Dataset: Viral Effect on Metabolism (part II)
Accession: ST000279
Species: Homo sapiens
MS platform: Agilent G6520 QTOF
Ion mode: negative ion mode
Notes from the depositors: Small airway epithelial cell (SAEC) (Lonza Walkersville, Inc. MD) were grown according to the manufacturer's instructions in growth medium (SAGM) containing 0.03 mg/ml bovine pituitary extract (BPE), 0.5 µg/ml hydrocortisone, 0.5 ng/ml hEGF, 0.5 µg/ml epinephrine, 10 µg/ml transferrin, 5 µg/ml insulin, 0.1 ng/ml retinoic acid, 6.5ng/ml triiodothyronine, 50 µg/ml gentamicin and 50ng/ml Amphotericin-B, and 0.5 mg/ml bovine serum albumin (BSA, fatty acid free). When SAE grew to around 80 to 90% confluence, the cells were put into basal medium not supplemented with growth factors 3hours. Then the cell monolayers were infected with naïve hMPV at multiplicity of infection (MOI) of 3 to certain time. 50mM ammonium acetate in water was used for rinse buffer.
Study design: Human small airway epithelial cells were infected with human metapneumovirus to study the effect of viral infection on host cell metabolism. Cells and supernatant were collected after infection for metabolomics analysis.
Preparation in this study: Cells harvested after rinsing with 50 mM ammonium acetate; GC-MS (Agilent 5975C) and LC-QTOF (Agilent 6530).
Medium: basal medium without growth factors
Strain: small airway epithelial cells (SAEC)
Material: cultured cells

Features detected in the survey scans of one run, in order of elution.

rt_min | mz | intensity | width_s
7.87 | 344.101 | 1.1e3 | 18
7.91 | 344.983 | 1.0e3 | 22
7.91 | 185.016 | 9.9e2 | 39
7.92 | 174.059 | 1.0e3 | 37
7.94 | 129.051 | 2.0e3 | 23
7.96 | 373.062 | 2.3e3 | 38
7.96 | 539.121 | 1.8e3 | 17
7.96 | 555.095 | 1.7e3 | 24
7.97 | 124.995 | 1.7e3 | 8
7.97 | 217.120 | 1.1e3 | 18
7.99 | 180.991 | 2.5e3 | 92
7.99 | 389.040 | 1.7e3 | 49
8.02 | 881.024 | 1.3e3 | 303
8.04 | 194.987 | 1.1e3 | 45
8.06 | 211.063 | 1.4e3 | 8
8.07 | 373.067 | 2.5e3 | 44
8.07 | 135.971 | 1.6e3 | 20
8.09 | 175.162 | 1.3e3 | 51
8.12 | 388.134 | 1.0e3 | 14
8.14 | 444.994 | 2.0e3 | 36
8.14 | 706.994 | 1.2e3 | 29
8.14 | 388.131 | 1.1e3 | 52
8.16 | 225.003 | 1.2e3 | 18
8.19 | 269.247 | 1.1e3 | 55
8.19 | 339.035 | 1.1e3 | 5
8.21 | 446.999 | 1.3e3 | 39
8.21 | 325.017 | 1.1e3 | 33
8.22 | 267.077 | 1.2e3 | 17
8.26 | 119.135 | 1.4e3 | 252
8.29 | 124.995 | 1.9e3 | 42
8.29 | 216.069 | 1.4e3 | 23
8.31 | 339.038 | 1.2e3 | 7
8.37 | 203.148 | 9.8e2 | 42
8.41 | 220.993 | 2.4e3 | 32
8.42 | 199.170 | 1.4e3 | 242
8.42 | 635.358 | 1.1e3 | 47
8.42 | 331.089 | 1.1e3 | 12
8.44 | 429.027 | 2.8e3 | 36
8.44 | 344.982 | 1.1e3 | 23
8.47 | 276.952 | 1.1e3 | 38
8.49 | 262.976 | 2.9e3 | 34
8.49 | 320.934 | 1.3e3 | 28
8.51 | 332.061 | 1.1e3 | 41
8.52 | 431.015 | 2.0e3 | 15
8.52 | 286.101 | 1.9e3 | 55
8.52 | 272.086 | 1.3e3 | 27
8.52 | 486.986 | 1.1e3 | 31
8.52 | 502.961 | 1.0e3 | 27
8.54 | 225.002 | 1.1e3 | 37
8.56 | 220.996 | 1.9e3 | 12
8.56 | 318.937 | 1.4e3 | 27
8.56 | 316.064 | 1.1e3 | 19
8.56 | 323.105 | 1.1e3 | 10
8.57 | 322.112 | 2.6e3 | 27
8.57 | 235.181 | 1.1e3 | 52
8.57 | 488.982 | 1.1e3 | 25
8.61 | 263.053 | 2.4e3 | 85
8.61 | 168.046 | 1.1e3 | 14
8.62 | 487.280 | 1.3e3 | 52
8.64 | 405.070 | 1.4e3 | 67
8.64 | 257.071 | 1.3e3 | 28
8.64 | 270.975 | 1.3e3 | 36
8.64 | 481.070 | 1.1e3 | 14
8.66 | 444.981 | 1.5e3 | 7
8.67 | 309.081 | 2.7e3 | 66
8.67 | 217.120 | 1.1e3 | 17
8.69 | 421.110 | 1.5e3 | 17
8.69 | 288.985 | 1.1e3 | 38
8.69 | 262.063 | 1.1e3 | 22
8.69 | 388.820 | 1.1e3 | 32
8.69 | 581.009 | 1.0e3 | 6
8.71 | 523.056 | 2.1e3 | 17
8.71 | 383.160 | 1.9e3 | 20
8.72 | 345.089 | 2.2e3 | 118
8.72 | 537.030 | 1.3e3 | 15
8.74 | 479.074 | 2.6e3 | 16
8.74 | 474.122 | 1.2e3 | 18
8.74 | 444.971 | 1.2e3 | 48
8.74 | 387.057 | 1.0e3 | 18
8.76 | 521.058 | 2.7e3 | 16
8.76 | 723.182 | 1.6e3 | 17
8.76 | 250.039 | 1.1e3 | 91
8.76 | 316.065 | 1.1e3 | 36
8.76 | 235.184 | 1.1e3 | 9
8.76 | 781.141 | 1.0e3 | 13
8.77 | 465.097 | 3.4e3 | 16
8.77 | 253.074 | 1.7e3 | 57
8.77 | 406.145 | 1.5e3 | 15
8.79 | 209.067 | 1.6e3 | 29
8.81 | 430.968 | 1.1e3 | 45
8.82 | 313.020 | 3.6e3 | 55
8.82 | 818.217 | 1.2e3 | 5
8.82 | 535.167 | 1.0e3 | 26
8.84 | 286.104 | 1.4e3 | 10
8.84 | 275.049 | 1.4e3 | 22
8.86 | 189.034 | 2.1e3 | 37
8.87 | 547.212 | 1.8e3 | 43
8.87 | 452.149 | 1.4e3 | 17
8.87 | 312.026 | 1.1e3 | 23
8.89 | 411.056 | 1.8e3 | 9
